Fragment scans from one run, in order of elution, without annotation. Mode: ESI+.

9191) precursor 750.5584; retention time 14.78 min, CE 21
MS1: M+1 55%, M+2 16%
mz | Rel. Int.
---: | ---:
88.1120 | 999
607.3917 | 15
663.4540 | 11
750.5583 | 583

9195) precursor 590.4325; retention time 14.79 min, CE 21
mz | Rel. Int.
---: | ---:
64.9774 | 173
102.1277 | 999
112.8737 | 145
232.1477 | 146
287.1341 | 136
294.3327 | 137
335.8689 | 157
384.7390 | 140
387.0123 | 164
482.9677 | 148
491.1433 | 154
590.4316 | 186

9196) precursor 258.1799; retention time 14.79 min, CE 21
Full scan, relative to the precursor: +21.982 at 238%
mz | Rel. Int.
---: | ---:
95.9481 | 44
196.0047 | 84
258.1789 | 999

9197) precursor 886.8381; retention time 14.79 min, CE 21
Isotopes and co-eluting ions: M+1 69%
mz | Rel. Int.
---: | ---:
215.1820 | 400
272.0886 | 401
369.3523 | 999
370.3538 | 609
712.4562 | 392

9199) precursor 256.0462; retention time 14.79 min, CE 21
mz | Rel. Int.
---: | ---:
88.0756 | 70
125.1073 | 74
194.0092 | 707
256.0459 | 999

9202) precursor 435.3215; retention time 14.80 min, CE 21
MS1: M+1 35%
mz | Rel. Int.
---: | ---:
81.9837 | 270
87.9304 | 306
103.8587 | 305
103.9010 | 339
340.8192 | 268
435.3240 | 999

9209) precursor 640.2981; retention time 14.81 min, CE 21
mz | Rel. Int.
---: | ---:
102.1276 | 999
103.1310 | 214
115.0704 | 132
165.8506 | 137
393.0494 | 133
482.7635 | 138

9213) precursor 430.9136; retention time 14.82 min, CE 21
mz | Rel. Int.
---: | ---:
60.0809 | 83
64.9775 | 137
99.0831 | 30
133.8800 | 34
158.9640 | 999
430.9159 | 179

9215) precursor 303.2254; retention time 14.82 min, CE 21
mz | Rel. Int.
---: | ---:
60.7111 | 89
74.4600 | 73
78.6988 | 80
88.1121 | 181
94.5875 | 89
98.4979 | 85
102.1276 | 999
103.8047 | 82
121.4986 | 74
141.3957 | 92
144.5832 | 96
149.7320 | 96
238.3658 | 85
298.3778 | 94

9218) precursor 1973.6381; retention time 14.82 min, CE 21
mz | Rel. Int.
---: | ---:
155.3810 | 458
157.3672 | 496
187.9297 | 541
190.5898 | 487
190.6967 | 504
202.0887 | 999
228.1148 | 475
313.0414 | 506
380.0822 | 577
415.5466 | 596
1422.7653 | 558

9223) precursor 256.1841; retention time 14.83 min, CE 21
mz | Rel. Int.
---: | ---:
125.1073 | 6
194.0093 | 48
256.1841 | 999

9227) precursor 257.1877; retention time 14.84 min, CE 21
mz | Rel. Int.
---: | ---:
51.0683 | 10
94.1226 | 8
95.0271 | 11
195.0120 | 30
257.1876 | 999

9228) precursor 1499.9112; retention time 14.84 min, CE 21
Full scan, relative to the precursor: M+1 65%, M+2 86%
mz | Rel. Int.
---: | ---:
221.0844 | 372
223.0642 | 123
225.0432 | 198
239.0950 | 152
281.0510 | 122
299.0618 | 203
339.9077 | 114
355.0697 | 454
356.0689 | 206
359.0280 | 182
360.3457 | 107
429.0890 | 232
540.3299 | 102
896.5112 | 106
1269.0854 | 112
1460.7208 | 92
1471.1608 | 106
1499.9131 | 999

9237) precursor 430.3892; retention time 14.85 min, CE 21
mz | Rel. Int.
---: | ---:
54.9805 | 39
60.0808 | 74
64.9775 | 88
92.0369 | 44
98.9842 | 57
153.8907 | 35
158.9640 | 999
310.2858 | 41
311.2928 | 41
430.3875 | 80

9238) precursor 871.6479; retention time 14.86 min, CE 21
mz | Rel. Int.
---: | ---:
181.1273 | 128
209.2009 | 999
242.2243 | 121
254.0314 | 111
452.4873 | 127
469.2136 | 132
522.5448 | 136
537.4312 | 113
682.8206 | 166
871.6395 | 137

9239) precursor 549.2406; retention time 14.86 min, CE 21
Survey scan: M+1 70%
mz | Rel. Int.
---: | ---:
59.0492 | 427
80.9480 | 440
89.9633 | 398
136.0352 | 487
326.9514 | 417
344.9935 | 383
413.2661 | 999

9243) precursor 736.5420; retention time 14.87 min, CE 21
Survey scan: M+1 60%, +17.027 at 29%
mz | Rel. Int.
---: | ---:
86.9862 | 27
90.8804 | 28
98.0644 | 27
132.9639 | 26
194.1198 | 27
262.9348 | 30
495.2660 | 52
509.6812 | 28
551.3281 | 116
607.3915 | 113
657.8177 | 33
663.4527 | 101
736.5430 | 999

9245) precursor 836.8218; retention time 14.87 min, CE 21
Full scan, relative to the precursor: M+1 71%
mz | Rel. Int.
---: | ---:
156.1386 | 91
357.0670 | 95
369.3517 | 999
401.7478 | 58
466.0346 | 59
746.1281 | 67

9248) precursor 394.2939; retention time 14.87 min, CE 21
mz | Rel. Int.
---: | ---:
118.0299 | 293
209.1174 | 999
347.2882 | 361
358.3214 | 335
394.2964 | 332

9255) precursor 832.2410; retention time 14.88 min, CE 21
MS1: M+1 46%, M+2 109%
mz | Rel. Int.
---: | ---:
170.1904 | 98
221.0847 | 112
239.0952 | 105
281.0520 | 139
299.0618 | 136
309.7235 | 72
355.0699 | 629
415.0338 | 79
527.9591 | 79
601.0914 | 74
832.2386 | 999

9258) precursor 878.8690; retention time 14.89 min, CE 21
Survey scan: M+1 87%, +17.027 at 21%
mz | Rel. Int.
---: | ---:
106.8897 | 921
241.2241 | 963
315.2036 | 926
333.1543 | 973
354.9363 | 928
361.7816 | 958
382.7219 | 999
456.6789 | 949

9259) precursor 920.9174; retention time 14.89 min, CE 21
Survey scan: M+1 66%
mz | Rel. Int.
---: | ---:
102.1277 | 999
111.9337 | 78
186.1115 | 64
272.8599 | 77
387.0644 | 71
602.3718 | 79
768.2536 | 77
894.6182 | 86

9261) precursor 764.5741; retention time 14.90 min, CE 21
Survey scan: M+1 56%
mz | Rel. Int.
---: | ---:
102.1276 | 999
607.3893 | 14
663.4525 | 12
764.5737 | 408

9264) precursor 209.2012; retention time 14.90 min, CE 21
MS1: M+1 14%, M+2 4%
mz | Rel. Int.
---: | ---:
149.0233 | 44
167.0336 | 7
209.2010 | 999

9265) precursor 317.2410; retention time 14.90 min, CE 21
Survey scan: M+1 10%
mz | Rel. Int.
---: | ---:
89.8906 | 88
102.1277 | 999
164.8649 | 95

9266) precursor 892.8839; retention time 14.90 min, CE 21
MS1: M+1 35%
mz | Rel. Int.
---: | ---:
302.9672 | 730
346.8768 | 773
611.2157 | 999

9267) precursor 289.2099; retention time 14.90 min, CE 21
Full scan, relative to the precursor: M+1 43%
mz | Rel. Int.
---: | ---:
52.1639 | 150
56.5997 | 165
72.8405 | 160
73.7716 | 142
88.1120 | 999
127.4764 | 166
129.7564 | 152
166.6918 | 169
173.9284 | 158
191.6334 | 136

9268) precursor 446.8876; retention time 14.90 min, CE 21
mz | Rel. Int.
---: | ---:
54.3654 | 406
55.8206 | 367
70.7756 | 381
71.4656 | 377
73.1967 | 443
81.4396 | 367
82.5715 | 446
108.4403 | 394
174.9380 | 999
311.1755 | 457
385.5643 | 489
405.2361 | 425

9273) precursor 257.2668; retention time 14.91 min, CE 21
mz | Rel. Int.
---: | ---:
78.0846 | 8
187.8344 | 10
187.9794 | 12
194.0096 | 13
195.0129 | 29
257.2668 | 999

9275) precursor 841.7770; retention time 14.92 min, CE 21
mz | Rel. Int.
---: | ---:
89.9459 | 41
175.8031 | 48
356.9681 | 42
473.4318 | 102
841.7770 | 999

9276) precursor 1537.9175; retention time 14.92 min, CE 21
mz | Rel. Int.
---: | ---:
221.0840 | 341
222.0855 | 77
223.0628 | 53
225.0427 | 257
239.0956 | 134
270.4764 | 64
281.0510 | 149
285.0096 | 95
299.0620 | 325
300.0620 | 107
341.0178 | 91
342.0185 | 63
355.0699 | 523
356.0703 | 222
357.0687 | 107
359.0277 | 157
429.0893 | 188
430.0896 | 63
526.9193 | 58
852.7801 | 51
911.2130 | 56
1411.3812 | 69
1537.9181 | 999

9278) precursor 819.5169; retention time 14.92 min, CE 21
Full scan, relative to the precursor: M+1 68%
mz | Rel. Int.
---: | ---:
156.1749 | 999
166.8015 | 411
434.9327 | 462
708.7540 | 471

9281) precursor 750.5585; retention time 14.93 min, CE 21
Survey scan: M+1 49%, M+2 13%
mz | Rel. Int.
---: | ---:
88.1121 | 999
551.3273 | 11
750.5586 | 594

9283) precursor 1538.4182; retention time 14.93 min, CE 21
mz | Rel. Int.
---: | ---:
221.0845 | 255
225.0425 | 108
239.0956 | 180
281.0515 | 152
299.0613 | 158
341.0179 | 110
355.0706 | 402
356.0704 | 139
359.0288 | 200
360.0322 | 70
429.0896 | 113
430.0869 | 84
580.5608 | 72
592.1549 | 69
1538.4188 | 999

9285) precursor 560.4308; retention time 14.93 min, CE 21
mz | Rel. Int.
---: | ---:
76.9712 | 641
158.9639 | 999
170.1546 | 845
396.2553 | 655
433.2002 | 669

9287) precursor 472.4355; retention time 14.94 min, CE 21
mz | Rel. Int.
---: | ---:
79.1006 | 287
82.9137 | 279
102.1279 | 999
141.8786 | 273
182.1782 | 330
414.2703 | 314

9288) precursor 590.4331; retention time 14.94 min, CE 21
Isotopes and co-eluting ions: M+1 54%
mz | Rel. Int.
---: | ---:
64.9777 | 202
102.1277 | 999
130.0264 | 139
130.1483 | 144
172.1279 | 164
263.9086 | 150
330.0050 | 130
354.7074 | 125
590.4291 | 287

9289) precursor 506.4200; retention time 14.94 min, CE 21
mz | Rel. Int.
---: | ---:
116.0867 | 949
116.1067 | 999
373.9752 | 779
384.9677 | 818
466.8005 | 829
482.0891 | 753

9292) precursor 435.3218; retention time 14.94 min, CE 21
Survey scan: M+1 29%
mz | Rel. Int.
---: | ---:
51.4469 | 258
55.2943 | 269
59.3855 | 286
61.2667 | 260
101.0531 | 272
101.4272 | 256
121.9844 | 299
130.2964 | 271
298.3783 | 280
435.3248 | 999

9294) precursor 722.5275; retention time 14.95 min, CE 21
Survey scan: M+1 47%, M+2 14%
mz | Rel. Int.
---: | ---:
111.1026 | 27
113.9987 | 23
122.8705 | 25
214.8868 | 24
246.2173 | 22
495.2674 | 113
551.3274 | 246
562.1555 | 25
607.3903 | 253
646.5649 | 29
663.4518 | 306
674.5447 | 28
722.5261 | 999

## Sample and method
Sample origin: Homo sapiens; human cytomegalovirus
Acquired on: Thermo Orbitrap Exploris 240
Sample: dose: 100 ug/mL; time: 72 hours post infection; material: cultured primary fibroblast cells; method: positive mode, reversed phase C18; treatment: HCMV infection with phosphonoacetic acid; strain: primary human foreskin fibroblasts (HFF)
Project: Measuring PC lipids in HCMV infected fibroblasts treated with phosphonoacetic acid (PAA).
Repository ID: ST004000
